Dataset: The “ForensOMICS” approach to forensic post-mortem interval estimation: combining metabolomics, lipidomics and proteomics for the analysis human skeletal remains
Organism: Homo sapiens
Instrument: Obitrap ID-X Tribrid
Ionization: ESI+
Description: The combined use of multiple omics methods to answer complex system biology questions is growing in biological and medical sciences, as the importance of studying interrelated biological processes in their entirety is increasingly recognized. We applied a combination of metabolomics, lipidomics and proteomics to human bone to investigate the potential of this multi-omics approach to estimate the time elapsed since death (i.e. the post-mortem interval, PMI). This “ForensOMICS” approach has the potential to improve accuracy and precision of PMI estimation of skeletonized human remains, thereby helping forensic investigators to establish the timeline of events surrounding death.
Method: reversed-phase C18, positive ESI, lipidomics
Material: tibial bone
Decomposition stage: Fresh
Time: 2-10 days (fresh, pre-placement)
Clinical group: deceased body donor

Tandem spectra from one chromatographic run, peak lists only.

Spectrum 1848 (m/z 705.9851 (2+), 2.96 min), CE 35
(133.0855 406)
(173.4563 999)
(173.4659 820)
(177.1119 293)
(208.1838 222)
(249.3619 215)
(271.3658 185)
(274.0539 182)
(281.2131 202)
(290.7036 198)
(310.0790 238)
(359.1940 243)
(394.8226 218)
(459.8047 237)
(476.4484 214)
(595.3268 227)
(669.9128 225)
(705.9838 238)
(775.3740 206)
(833.4722 372)
(834.4770 287)
(865.6119 225)
(877.4935 392)
(899.1519 213)
(921.5206 454)
(966.5537 357)
(997.6961 265)
(1009.5758 521)
(1014.1461 211)
(1041.7139 231)
(1042.7273 278)
(1053.5985 283)
(1085.7441 471)
(1096.0306 215)
(1173.8015 480)
(1174.8065 374)

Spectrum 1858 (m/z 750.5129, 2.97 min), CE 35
(89.0594 999)
(131.0609 447)
(133.0858 989)
(133.9319 464)
(158.9097 537)
(159.9618 525)
(271.2708 667)
(274.2317 576)
(330.2206 599)
(606.5851 722)
(725.1766 597)

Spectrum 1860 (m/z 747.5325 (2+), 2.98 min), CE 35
(131.0222 116)
(133.0857 820)
(133.3127 105)
(137.8831 118)
(172.1088 134)
(172.3198 133)
(173.4575 999)
(173.4667 355)
(177.1117 259)
(181.7067 130)
(221.1371 173)
(233.3276 148)
(255.7740 142)
(257.7425 144)
(258.1905 187)
(259.4772 139)
(289.1985 135)
(373.4371 192)
(434.9619 181)
(617.9189 178)
(747.5241 231)

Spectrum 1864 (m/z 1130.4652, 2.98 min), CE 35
(122.0265 527)
(135.9190 564)
(198.2249 594)
(211.9244 683)
(367.2747 902)
(486.2521 772)
(590.6733 813)
(626.9807 933)
(718.8860 856)
(820.7230 796)
(913.0754 996)
(942.3668 999)

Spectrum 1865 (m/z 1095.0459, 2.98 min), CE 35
(105.0964 538)
(111.1467 581)
(121.9700 539)
(158.9813 681)
(165.1434 734)
(184.1602 798)
(198.7698 757)
(285.1805 910)
(294.7217 871)
(594.9509 861)
(613.8745 898)
(689.3473 931)
(767.6779 999)

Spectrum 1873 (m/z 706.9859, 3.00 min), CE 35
(89.0573 349)
(89.0601 999)
(140.8793 324)
(165.7957 309)
(213.7800 393)
(249.2419 347)
(267.2213 377)
(280.3035 371)
(536.9952 328)
(675.2245 489)

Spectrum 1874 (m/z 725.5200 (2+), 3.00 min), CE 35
(131.0696 62)
(133.0855 537)
(136.3459 57)
(142.8854 57)
(173.4609 999)
(177.1116 212)
(183.7859 61)
(210.4824 64)
(221.1378 170)
(229.6512 76)
(298.8943 70)
(309.1909 97)
(353.2162 85)
(489.5518 89)
(538.0378 78)
(612.8021 81)
(772.9135 69)
(828.5249 81)
(1048.6464 83)

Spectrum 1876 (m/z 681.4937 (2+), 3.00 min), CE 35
(124.0804 64)
(131.0700 71)
(133.0855 999)
(134.0889 150)
(173.4570 290)
(173.4665 134)
(175.0964 64)
(177.1118 416)
(178.1150 133)
(199.1250 40)
(221.1380 171)
(221.6397 66)
(222.1412 47)
(230.1527 42)
(265.1641 44)
(283.1740 40)
(341.3422 85)
(342.3441 78)
(353.2170 71)
(385.3689 65)
(398.2480 49)
(664.5897 67)
(673.9846 79)
(674.4854 55)
(682.9970 56)
(683.5992 91)
(829.5219 58)
(874.5461 62)
(994.7499 44)
(1006.6096 43)
(1038.7656 69)
(1082.7928 69)
(1126.8246 68)
(1127.8346 43)

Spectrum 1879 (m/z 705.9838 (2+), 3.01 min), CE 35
(133.0857 240)
(138.4174 64)
(173.4631 999)
(184.0728 156)
(253.0713 100)
(254.1424 127)
(274.3849 98)
(321.9307 83)
(377.2124 113)
(418.7825 95)
(622.8817 90)
(834.4697 124)
(847.6524 111)
(877.4943 191)
(921.5179 125)
(965.5428 108)
(966.5511 148)
(1009.5699 136)
(1010.5778 110)
(1085.7573 130)
(1129.7732 135)
(1174.8038 137)
(1218.8296 193)

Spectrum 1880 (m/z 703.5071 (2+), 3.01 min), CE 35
(131.0698 89)
(133.0855 999)
(133.6494 54)
(140.0853 41)
(153.7227 48)
(158.4669 48)
(166.2380 62)
(173.4550 237)
(173.4644 539)
(177.1118 433)
(202.7336 59)
(204.1521 58)
(205.0158 62)
(213.0065 52)
(219.1222 65)
(221.1383 133)
(260.5161 62)
(283.7765 53)
(283.7968 57)
(298.5897 55)
(308.3206 62)
(309.1897 57)
(341.3406 104)
(385.3676 63)
(694.9916 84)
(916.5670 84)
(948.7067 67)
(1314.7281 62)
(1369.8624 77)

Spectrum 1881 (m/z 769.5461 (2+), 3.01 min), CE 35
(131.0699 92)
(133.0855 999)
(134.0889 76)
(147.3458 60)
(147.3560 180)
(147.3658 111)
(147.3753 74)
(155.0984 61)
(173.4635 316)
(175.0965 80)
(177.1117 660)
(199.1248 117)
(217.1175 58)
(221.1380 358)
(265.1643 132)
(265.5184 57)
(283.1753 56)
(309.1901 116)
(341.3413 150)
(353.2171 106)
(385.3672 208)
(397.2443 82)
(761.5328 149)
(769.5449 252)
(872.5410 89)
(916.5681 57)
(944.5660 73)
(960.5932 70)
(1048.6437 77)
(1049.6493 66)
(1125.8273 68)
(1169.8527 100)
(1212.8733 71)
(1256.9067 71)
(1257.9006 62)
(1345.9500 68)

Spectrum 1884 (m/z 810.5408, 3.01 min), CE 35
(116.8603 98)
(139.8621 130)
(155.1047 120)
(236.2910 137)
(250.0829 140)
(423.3462 152)
(776.2674 164)
(810.5376 999)
